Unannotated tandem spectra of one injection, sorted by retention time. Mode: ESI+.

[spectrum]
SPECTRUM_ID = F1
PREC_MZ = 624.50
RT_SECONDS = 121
# MZ, Relative
135.002, 46
150.977, 24
194.022, 29
203.051, 60
221.081, 19
234.979, 16
247.016, 15
250.079, 15
254.824, 16
256.819, 31
266.070, 16
280.092, 42
281.050, 16
304.976, 37
306.970, 22
320.948, 15
346.991, 22
350.899, 22
355.067, 49
356.074, 23
359.030, 100
375.001, 17
383.116, 19
404.949, 24
416.991, 17
422.889, 16
430.695, 17
436.883, 15
446.972, 17
459.015, 15
471.045, 16
516.971, 17
605.958, 16
610.179, 53
611.187, 39
612.179, 36

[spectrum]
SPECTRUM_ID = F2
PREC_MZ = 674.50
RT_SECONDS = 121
# MZ, Relative
135.001, 34
150.973, 19
194.022, 19
203.052, 100
219.028, 22
250.080, 15
266.066, 16
270.957, 19
280.091, 24
304.973, 24
308.875, 15
312.785, 12
320.954, 12
326.844, 13
338.914, 12
341.018, 12
347.001, 13
352.897, 15
359.028, 80
360.033, 12
362.939, 19
364.929, 16
375.003, 19
383.112, 34
416.988, 14
429.088, 16
430.089, 14
460.966, 13
462.951, 14
471.035, 14
474.944, 13
480.865, 16
534.880, 12
634.883, 13
656.966, 18
666.973, 12

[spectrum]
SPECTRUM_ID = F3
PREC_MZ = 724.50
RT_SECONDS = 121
# MZ, Relative
135.002, 13
150.975, 12
191.041, 11
194.022, 11
203.051, 100
219.024, 27
250.079, 19
266.062, 13
280.091, 28
304.974, 24
320.946, 10
359.027, 57
364.930, 11
375.005, 10
383.115, 39
386.074, 12
416.991, 12
462.922, 23
520.893, 17
522.766, 13
532.913, 13
534.893, 13
541.778, 11
550.874, 14
562.877, 12
566.908, 11
588.957, 16
622.827, 18
638.810, 12
640.822, 11
645.845, 12
697.836, 10
701.904, 14
702.880, 23
711.847, 13
716.952, 12

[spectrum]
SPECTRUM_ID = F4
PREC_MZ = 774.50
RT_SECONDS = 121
# MZ, Relative
203.051, 100
219.026, 31
250.079, 14
266.066, 14
280.089, 18
304.972, 10
352.894, 9
359.026, 54
383.115, 61
384.118, 10
412.852, 10
418.044, 10
432.693, 12
538.903, 11
567.906, 10
576.943, 11
604.912, 10
616.931, 14
624.872, 11
645.971, 12
650.971, 11
664.851, 10
695.792, 9
696.754, 10
753.026, 9
753.846, 10
755.869, 9
758.209, 11
758.924, 19
759.221, 11
760.233, 10
761.907, 18
762.732, 10
765.889, 20
766.940, 15
771.748, 11

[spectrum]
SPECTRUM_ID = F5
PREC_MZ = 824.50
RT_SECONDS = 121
# MZ, Relative
203.054, 100
204.058, 8
219.027, 26
250.080, 16
266.062, 11
280.095, 13
359.030, 34
383.118, 52
384.121, 14
418.052, 11
434.024, 7
450.813, 7
532.910, 12
571.019, 8
596.890, 8
622.858, 9
636.836, 9
641.023, 10
646.942, 9
651.886, 7
666.518, 9
686.882, 7
727.933, 7
728.830, 10
735.822, 9
738.757, 8
750.899, 8
773.781, 7
792.568, 8
802.745, 8
804.436, 10
809.705, 9
811.002, 9
812.764, 9
814.845, 9
819.724, 8

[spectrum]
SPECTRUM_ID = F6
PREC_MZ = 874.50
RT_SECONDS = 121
# MZ, Relative
203.051, 79
219.025, 24
280.089, 12
359.032, 13
383.114, 100
384.119, 20
504.919, 12
622.823, 16
632.658, 15
663.700, 12
673.921, 15
678.814, 13
679.831, 14
680.798, 15
682.860, 14
692.752, 15
704.691, 17
704.872, 13
706.644, 12
707.827, 14
713.776, 15
763.914, 15
796.444, 12
808.838, 13
822.712, 17
846.695, 13
850.953, 26
852.779, 14
856.016, 17
856.672, 14
861.844, 13
865.040, 22
865.678, 16
866.030, 17
868.492, 13
870.927, 24

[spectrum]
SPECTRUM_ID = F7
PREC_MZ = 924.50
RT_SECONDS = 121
# MZ, Relative
203.053, 100
219.027, 39
250.077, 29
266.061, 31
280.091, 29
359.035, 30
383.117, 89
644.695, 25
675.837, 29
696.810, 26
734.939, 23
776.586, 20
798.764, 38
812.669, 21
816.752, 28
818.795, 21
844.837, 23
872.668, 40
873.818, 25
888.668, 25
900.657, 27
901.865, 33
904.522, 25
905.559, 21
905.832, 23
906.550, 25
906.812, 32
907.619, 40
907.914, 20
908.293, 21
908.968, 22
910.521, 21
911.866, 23
912.650, 22
913.714, 29
914.679, 21

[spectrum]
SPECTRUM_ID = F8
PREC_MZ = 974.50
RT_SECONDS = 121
# MZ, Relative
203.052, 100
219.027, 31
220.068, 22
266.067, 22
280.092, 29
359.028, 23
383.113, 58
656.686, 24
660.822, 27
702.971, 25
714.752, 44
734.866, 23
774.640, 32
775.599, 29
780.888, 21
785.818, 25
801.788, 24
813.821, 27
816.696, 28
827.751, 22
828.454, 24
841.868, 22
861.846, 35
863.998, 25
870.608, 25
919.533, 23
930.770, 26
936.694, 22
939.843, 22
953.674, 20
956.795, 44
960.827, 29
967.839, 31
968.828, 41
972.709, 21
972.914, 26

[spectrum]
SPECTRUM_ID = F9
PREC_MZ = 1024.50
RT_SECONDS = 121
# MZ, Relative
203.052, 100
219.026, 32
250.078, 23
280.090, 23
383.118, 58
384.120, 26
689.836, 26
725.837, 22
769.748, 32
777.526, 23
812.718, 23
822.766, 31
824.724, 56
836.639, 29
865.839, 25
895.514, 30
908.718, 39
912.920, 28
917.508, 42
917.632, 22
921.675, 28
954.632, 26
960.661, 29
983.739, 38
993.671, 44
994.490, 26
996.286, 23
996.834, 26
1000.641, 31
1000.734, 23
1001.712, 27
1001.803, 23
1006.726, 35
1007.824, 29
1017.688, 35
1020.551, 22

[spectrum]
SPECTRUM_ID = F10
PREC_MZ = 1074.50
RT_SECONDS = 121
# MZ, Relative
203.053, 80
219.025, 34
266.059, 15
383.112, 100
735.815, 17
824.816, 15
873.560, 17
888.760, 31
889.746, 17
892.694, 18
900.823, 25
901.673, 16
909.744, 21
942.339, 16
943.801, 22
967.861, 16
991.693, 17
992.528, 16
998.601, 17
999.699, 19
1010.514, 16
1023.730, 19
1048.476, 17
1051.400, 15
1056.558, 19
1056.897, 19
1057.724, 17
1058.608, 31
1059.665, 25
1059.831, 21
1061.079, 23
1063.564, 18
1063.694, 17
1066.603, 17
1071.365, 17
1071.791, 15

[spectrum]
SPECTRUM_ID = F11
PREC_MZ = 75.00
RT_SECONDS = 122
# MZ, Relative
53.002, 7
55.055, 11
56.050, 8
57.057, 9
59.058, 81
60.045, 100
61.041, 26
69.040, 6
70.065, 5
72.081, 10

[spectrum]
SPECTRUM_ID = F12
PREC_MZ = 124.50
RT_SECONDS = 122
# MZ, Relative
55.053, 24
56.049, 33
57.056, 9
58.064, 90
59.071, 31
60.044, 8
60.080, 9
61.010, 23
61.038, 4
65.038, 4
69.040, 8
70.064, 31
72.079, 43
81.037, 6
84.043, 24
84.079, 15
90.053, 11
94.038, 6
95.023, 18
102.053, 5
104.051, 5
104.107, 14
112.049, 24
116.068, 8
117.065, 5
118.084, 100
119.086, 8
121.032, 11

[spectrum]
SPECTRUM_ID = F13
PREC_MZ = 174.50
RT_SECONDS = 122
# MZ, Relative
56.050, 20
57.034, 7
58.064, 7
59.064, 10
61.011, 14
67.053, 6
69.033, 9
70.065, 100
83.059, 6
84.080, 43
85.028, 34
91.043, 6
97.029, 9
103.040, 10
104.053, 6
110.071, 10
115.088, 6
116.071, 25
118.086, 45
126.028, 10
127.038, 10
130.051, 6
130.087, 27
133.033, 9
135.003, 21
141.041, 14
143.117, 27
145.049, 19
152.009, 14
157.097, 88
158.097, 17
160.134, 6
161.071, 8
162.113, 47
163.061, 15
169.036, 37

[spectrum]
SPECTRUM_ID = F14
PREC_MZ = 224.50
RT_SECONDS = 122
# MZ, Relative
70.065, 9
95.024, 4
112.051, 97
113.054, 6
127.124, 10
134.033, 21
135.003, 70
149.023, 8
157.096, 13
169.036, 10
203.052, 100
204.056, 27
205.060, 6
205.160, 11
216.136, 10
217.136, 4
219.174, 4

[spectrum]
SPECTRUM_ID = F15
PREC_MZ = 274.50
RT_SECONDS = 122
# MZ, Relative
59.060, 6
72.081, 6
80.947, 36
82.945, 14
86.096, 8
96.922, 6
104.107, 44
112.050, 35
118.087, 9
123.054, 6
125.000, 23
127.044, 8
134.032, 17
135.003, 35
141.065, 6
149.024, 100
150.025, 16
150.976, 14
162.050, 13
184.074, 14
194.022, 6
198.113, 7
203.053, 66
205.084, 8
216.124, 22
221.019, 44
225.035, 6
228.099, 8
244.117, 16
250.078, 10
258.111, 45
259.114, 6
261.094, 11
262.129, 41
266.072, 16
267.060, 8

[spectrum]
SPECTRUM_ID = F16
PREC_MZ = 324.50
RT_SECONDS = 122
# MZ, Relative
80.948, 6
135.003, 100
136.006, 6
150.978, 10
162.050, 12
164.919, 5
191.041, 4
194.022, 9
203.052, 39
234.984, 6
250.079, 4
280.093, 6
302.121, 12

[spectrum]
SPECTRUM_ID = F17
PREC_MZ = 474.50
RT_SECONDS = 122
# MZ, Relative
112.049, 100
113.053, 7
134.031, 5
135.001, 45
150.975, 7
162.048, 9
164.919, 5
194.020, 14
196.864, 6
203.051, 13
207.029, 5
228.097, 51
229.100, 7
234.980, 14
247.014, 8
250.079, 33
256.818, 5
266.058, 11
270.949, 7
280.091, 14
280.960, 6
304.974, 13
312.782, 5
314.778, 9
316.775, 6
318.962, 6
320.953, 5
341.016, 12
359.028, 40
360.031, 5
362.932, 5
429.087, 10
445.116, 12
455.189, 35
456.190, 12
471.045, 5

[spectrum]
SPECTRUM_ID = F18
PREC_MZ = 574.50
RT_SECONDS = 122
# MZ, Relative
135.002, 83
150.976, 27
162.049, 20
194.021, 29
196.868, 29
198.863, 26
203.054, 37
234.984, 32
247.019, 17
250.080, 21
256.823, 25
258.819, 17
270.953, 23
277.962, 18
280.092, 63
292.939, 16
304.977, 29
306.977, 19
338.925, 20
350.901, 20
359.031, 100
374.741, 19
375.004, 22
376.924, 21
378.927, 25
388.872, 17
416.987, 27
418.050, 22
420.911, 23
424.995, 20
462.922, 24
476.938, 17
480.863, 23
518.944, 16
520.924, 21
558.884, 17

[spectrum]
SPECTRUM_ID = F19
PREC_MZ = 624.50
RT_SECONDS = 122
# MZ, Relative
135.002, 53
150.975, 22
191.041, 16
194.020, 28
203.050, 83
219.029, 25
234.980, 17
247.015, 16
250.081, 19
254.822, 16
256.818, 36
258.818, 19
270.954, 16
280.092, 45
304.974, 48
306.970, 20
320.949, 16
338.918, 21
346.999, 17
350.896, 19
355.071, 35
356.070, 18
359.029, 100
375.004, 20
383.115, 32
404.952, 21
422.892, 26
432.966, 17
446.969, 21
462.933, 21
516.970, 16
603.979, 16
610.182, 60
611.185, 55
612.182, 45
613.196, 18

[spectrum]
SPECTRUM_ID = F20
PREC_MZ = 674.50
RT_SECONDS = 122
# MZ, Relative
135.004, 41
194.023, 15
203.054, 100
219.028, 26
234.986, 12
247.016, 11
250.079, 14
256.820, 12
266.068, 14
270.953, 12
280.088, 35
296.067, 13
304.978, 37
306.969, 13
320.961, 19
359.030, 71
362.935, 14
375.002, 16
383.117, 28
404.951, 14
424.991, 14
429.092, 12
446.980, 13
459.014, 15
462.952, 12
476.942, 14
478.862, 13
491.955, 11
494.832, 15
494.970, 15
500.898, 15
502.757, 11
507.902, 12
510.813, 12
580.849, 25
586.973, 11

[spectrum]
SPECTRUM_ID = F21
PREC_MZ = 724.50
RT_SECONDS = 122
# MZ, Relative
135.002, 28
194.020, 11
203.052, 100
219.023, 30
250.077, 13
266.072, 17
280.089, 39
304.973, 19
306.969, 12
359.030, 58
364.931, 14
375.003, 14
383.111, 33
404.954, 19
416.988, 13
418.048, 11
464.915, 14
530.983, 11
540.918, 19
555.924, 12
556.825, 11
588.964, 15
591.958, 11
608.864, 12
612.871, 15
616.872, 12
622.845, 16
634.865, 15
676.763, 11
700.967, 13
703.904, 11
706.815, 12
708.776, 12
712.923, 12
714.941, 11
720.862, 13

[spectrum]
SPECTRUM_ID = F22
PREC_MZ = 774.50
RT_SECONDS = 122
# MZ, Relative
135.004, 13
203.052, 100
219.027, 18
250.083, 12
266.062, 11
280.090, 23
359.032, 39
383.116, 54
384.117, 10
416.990, 13
418.048, 13
424.830, 14
430.694, 10
459.003, 12
538.794, 12
580.883, 11
582.725, 10
586.961, 14
598.772, 11
606.580, 14
606.839, 11
610.757, 24
620.848, 13
641.011, 13
645.981, 10
683.068, 11
686.942, 10
714.737, 12
720.871, 10
732.755, 11
756.922, 14
758.227, 16
758.936, 13
759.231, 15
762.838, 18
769.814, 17

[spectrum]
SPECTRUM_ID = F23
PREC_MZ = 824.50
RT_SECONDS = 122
# MZ, Relative
203.053, 100
204.054, 13
219.026, 32
250.077, 13
266.067, 15
280.095, 23
304.969, 15
359.031, 24
383.118, 79
416.994, 11
494.836, 13
542.792, 11
624.799, 11
638.806, 14
641.034, 12
655.874, 11
666.718, 13
714.709, 11
730.888, 11
738.776, 11
752.788, 16
770.859, 12
773.790, 12
800.737, 11
804.668, 12
805.792, 14
806.875, 12
807.686, 11
807.866, 13
809.638, 11
809.906, 16
810.945, 14
811.727, 11
812.965, 11
814.888, 20
815.941, 13

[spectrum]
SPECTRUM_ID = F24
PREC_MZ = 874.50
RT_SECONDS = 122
# MZ, Relative
203.052, 100
204.055, 11
219.026, 27
250.079, 13
266.055, 11
280.092, 11
359.033, 14
383.112, 81
384.120, 16
532.902, 11
534.918, 10
640.696, 12
641.015, 12
652.828, 10
678.621, 10
680.939, 10
682.805, 11
683.841, 10
686.707, 10
702.900, 12
704.661, 11
762.799, 10
766.755, 11
772.581, 10
806.859, 13
828.871, 10
832.871, 12
833.584, 12
846.888, 12
848.739, 10
850.711, 10
851.858, 11
853.760, 12
858.923, 10
864.792, 16
869.679, 10

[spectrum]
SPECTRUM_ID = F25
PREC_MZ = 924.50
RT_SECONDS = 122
# MZ, Relative
203.052, 100
219.029, 29
266.059, 18
280.090, 19
359.023, 15
383.114, 97
384.119, 18
694.757, 15
720.896, 19
730.617, 21
733.886, 17
744.624, 19
756.932, 20
760.604, 24
766.638, 15
770.619, 20
786.413, 19
806.752, 16
812.361, 20
814.717, 18
869.702, 20
880.848, 16
887.708, 14
904.584, 17
904.710, 17
906.541, 18
907.500, 16
907.639, 22
913.892, 14
914.454, 18
914.649, 16
915.701, 22
916.811, 27
919.838, 19
920.006, 17
921.686, 21

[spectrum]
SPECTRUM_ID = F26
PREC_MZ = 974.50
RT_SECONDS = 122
# MZ, Relative
203.052, 66
219.027, 38
266.057, 23
383.117, 100
656.689, 24
658.672, 18
736.745, 26
780.446, 20
782.426, 25
793.834, 20
800.404, 34
805.592, 18
811.702, 20
818.550, 18
865.815, 19
866.775, 21
867.304, 19
875.649, 23
875.800, 24
904.764, 23
911.884, 21
916.842, 27
918.776, 19
921.842, 21
928.572, 21
940.648, 25
951.593, 22
952.630, 35
953.811, 22
956.677, 29
960.926, 23
963.623, 20
964.465, 25
965.508, 24
967.643, 20
967.844, 20

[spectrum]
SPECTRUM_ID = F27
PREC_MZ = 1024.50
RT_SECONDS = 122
# MZ, Relative
203.053, 76
219.029, 47
250.079, 27
383.119, 100
794.942, 23
800.413, 21
822.719, 21
828.640, 25
832.639, 29
836.721, 22
842.691, 21
870.808, 22
884.716, 22
890.792, 22
895.846, 23
899.318, 22
918.605, 24
920.785, 22
926.645, 27
940.755, 32
946.658, 34
946.802, 22
948.680, 25
964.570, 25
972.626, 27
976.806, 33
984.594, 38
995.647, 33
1002.742, 31
1005.970, 23
1006.877, 23
1009.700, 23
1011.572, 24
1012.624, 31
1013.596, 27
1018.187, 24

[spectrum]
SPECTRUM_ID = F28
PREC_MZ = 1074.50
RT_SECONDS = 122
# MZ, Relative
203.052, 76
219.026, 43
280.095, 22
383.117, 100
384.122, 21
787.783, 31
798.733, 22
809.027, 31
876.540, 30
876.921, 21
879.716, 21
896.813, 29
900.911, 21
905.597, 21
920.497, 20
931.683, 41
953.711, 19
960.631, 19
968.926, 22
972.648, 24
994.759, 19
998.504, 25
1004.641, 26
1007.784, 23
1015.718, 20
1044.722, 23
1047.609, 26
1050.646, 23
1050.709, 36
1054.900, 20
1062.080, 24
1063.765, 41
1066.728, 23
1068.676, 19
1069.682, 23
1072.714, 26

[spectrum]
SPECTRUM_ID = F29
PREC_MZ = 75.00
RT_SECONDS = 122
# MZ, Relative
53.002, 7
55.055, 11
56.050, 6
57.057, 5
58.065, 7
59.057, 75
59.860, 5
60.044, 100
61.040, 33
69.040, 7
70.065, 6
72.081, 7

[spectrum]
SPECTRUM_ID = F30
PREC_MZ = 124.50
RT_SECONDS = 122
# MZ, Relative
55.053, 24
56.048, 30
57.056, 7
58.064, 80
59.071, 31
60.043, 9
60.079, 8
61.010, 20
65.038, 4
69.043, 6
70.064, 28
72.080, 34
74.022, 4
84.043, 26
84.080, 15
85.028, 4
90.054, 6
94.039, 4
95.024, 12
104.052, 4
104.105, 15
112.050, 22
118.086, 100
119.087, 12
121.035, 6

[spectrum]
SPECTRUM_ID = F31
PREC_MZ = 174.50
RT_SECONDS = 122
# MZ, Relative
56.050, 21
58.064, 9
59.063, 11
60.081, 9
61.011, 15
70.065, 78
71.067, 9
80.948, 7
84.080, 28
85.028, 34
91.045, 7
103.040, 10
104.054, 8
110.072, 7
116.071, 27
118.086, 50
126.030, 7
127.037, 19
130.052, 8
130.087, 27
133.032, 13
135.004, 27
141.040, 20
143.118, 28
145.049, 24
149.027, 7
152.010, 14
157.097, 100
158.099, 17
159.078, 7
160.133, 9
161.070, 8
162.112, 57
163.059, 16
169.035, 42
171.078, 8

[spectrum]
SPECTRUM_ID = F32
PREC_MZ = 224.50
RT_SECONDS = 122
# MZ, Relative
70.066, 12
80.948, 5
95.023, 7
112.051, 100
113.053, 7
127.123, 9
134.034, 19
135.003, 62
149.023, 6
157.098, 10
169.038, 10
203.053, 98
204.057, 24
205.160, 9
216.136, 6
217.130, 6
219.175, 4

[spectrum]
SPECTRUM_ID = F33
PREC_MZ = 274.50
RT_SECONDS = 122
# MZ, Relative
59.060, 7
80.947, 33
82.944, 12
86.095, 8
96.921, 6
104.106, 38
112.049, 34
118.086, 7
124.998, 22
134.033, 18
135.001, 41
141.065, 7
149.022, 100
150.022, 12
150.976, 12
162.050, 12
164.919, 5
166.063, 6
184.072, 8
194.019, 6
198.110, 5
203.052, 61
205.084, 6
212.996, 5
216.122, 20
221.018, 38
228.101, 7
234.979, 5
244.117, 16
250.080, 7
258.110, 46
261.093, 13
262.129, 42
263.133, 6
266.067, 15
267.061, 8

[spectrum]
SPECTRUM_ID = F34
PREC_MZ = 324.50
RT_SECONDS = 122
# MZ, Relative
80.946, 6
134.027, 5
135.001, 100
136.004, 4
150.975, 12
162.049, 10
164.919, 5
169.034, 4
194.022, 9
203.051, 36
204.051, 4
234.981, 5
247.014, 4
280.090, 6
301.141, 6
302.120, 13

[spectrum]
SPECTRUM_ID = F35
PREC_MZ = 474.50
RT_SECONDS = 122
# MZ, Relative
80.948, 6
112.051, 100
113.053, 9
134.034, 8
135.003, 52
150.977, 9
162.051, 6
164.923, 7
191.043, 8
194.023, 18
196.866, 8
203.054, 28
207.036, 7
221.086, 8
228.099, 54
229.104, 7
234.983, 13
247.016, 9
250.081, 34
266.059, 9
270.956, 9
280.093, 12
304.976, 14
306.972, 6
312.783, 7
314.782, 9
318.966, 7
341.021, 21
342.017, 7
343.019, 6
359.031, 42
369.121, 7
429.088, 12
445.125, 14
455.191, 46
456.192, 10

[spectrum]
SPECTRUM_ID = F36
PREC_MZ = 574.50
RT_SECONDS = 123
# MZ, Relative
135.001, 76
150.975, 24
191.038, 18
194.021, 20
196.864, 13
198.861, 13
203.051, 19
221.022, 13
234.978, 38
247.016, 14
250.081, 19
256.823, 14
266.074, 19
270.956, 17
280.093, 45
304.973, 40
306.970, 17
308.895, 12
338.918, 19
346.993, 12
350.896, 17
359.029, 100
360.038, 13
362.937, 22
364.929, 12
372.738, 17
375.004, 17
376.926, 16
378.927, 13
380.906, 13
404.958, 13
416.996, 15
446.967, 16
462.914, 14
516.967, 12
568.183, 17

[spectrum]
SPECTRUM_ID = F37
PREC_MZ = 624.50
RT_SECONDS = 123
# MZ, Relative
135.002, 75
150.975, 33
162.048, 15
191.038, 17
194.021, 35
196.863, 19
203.051, 82
221.082, 18
234.979, 22
247.017, 16
250.079, 18
254.822, 24
256.817, 30
258.816, 17
280.090, 40
304.971, 55
306.968, 19
308.875, 16
338.922, 17
346.993, 18
350.895, 15
355.064, 53
356.072, 16
357.071, 21
358.051, 17
359.030, 100
366.870, 16
383.116, 22
389.966, 16
404.953, 22
436.873, 19
455.975, 22
610.178, 66
611.188, 46
612.184, 33
613.177, 17

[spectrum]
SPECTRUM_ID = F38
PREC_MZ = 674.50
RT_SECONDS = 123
# MZ, Relative
135.002, 59
150.977, 24
194.021, 28
203.052, 100
219.026, 24
234.984, 22
247.016, 18
250.081, 18
254.824, 21
256.816, 13
270.958, 17
280.094, 38
304.977, 19
320.955, 19
341.019, 13
346.997, 22
359.033, 84
363.988, 14
375.003, 18
383.115, 23
386.073, 15
404.950, 26
410.848, 13
410.943, 13
416.986, 16
429.090, 18
446.977, 23
459.009, 15
462.912, 16
474.948, 20
480.851, 20
482.948, 17
484.954, 13
492.935, 18
578.864, 13
670.918, 23

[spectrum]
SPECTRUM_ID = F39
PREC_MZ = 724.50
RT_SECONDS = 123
# MZ, Relative
135.001, 18
150.976, 11
203.052, 100
219.025, 16
250.078, 12
266.064, 14
280.089, 27
304.975, 16
306.971, 16
359.029, 66
362.940, 10
364.003, 16
366.874, 11
376.905, 10
383.119, 35
446.972, 12
520.934, 11
529.012, 10
532.906, 14
540.800, 11
550.884, 14
558.968, 12
560.779, 10
564.784, 11
575.970, 11
593.907, 11
602.922, 13
640.994, 12
646.672, 10
668.890, 12
702.882, 14
704.646, 11
707.933, 11
708.806, 12
718.855, 13
719.917, 12

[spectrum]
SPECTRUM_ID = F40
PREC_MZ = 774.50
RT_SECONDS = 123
# MZ, Relative
203.053, 100
219.028, 29
250.080, 16
266.068, 20
280.090, 25
304.978, 17
359.029, 61
383.118, 61
418.043, 17
422.907, 14
432.693, 17
484.816, 14
520.918, 13
532.906, 24
580.879, 19
584.873, 13
602.686, 14
608.564, 17
642.026, 14
677.809, 13
682.836, 14
695.757, 14
708.859, 19
710.838, 14
738.784, 20
751.994, 14
753.046, 13
756.920, 20
757.902, 14
758.223, 18
758.938, 25
759.974, 17
761.886, 15
764.920, 14
765.825, 23
770.835, 16

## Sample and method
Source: Homo sapiens
MS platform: TripleTOF 5600+
Study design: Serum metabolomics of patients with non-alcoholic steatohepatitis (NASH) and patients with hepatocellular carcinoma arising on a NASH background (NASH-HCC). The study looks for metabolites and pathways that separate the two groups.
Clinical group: NASH without carcinoma
Material: serum
Method: SWATH positive mode
Study: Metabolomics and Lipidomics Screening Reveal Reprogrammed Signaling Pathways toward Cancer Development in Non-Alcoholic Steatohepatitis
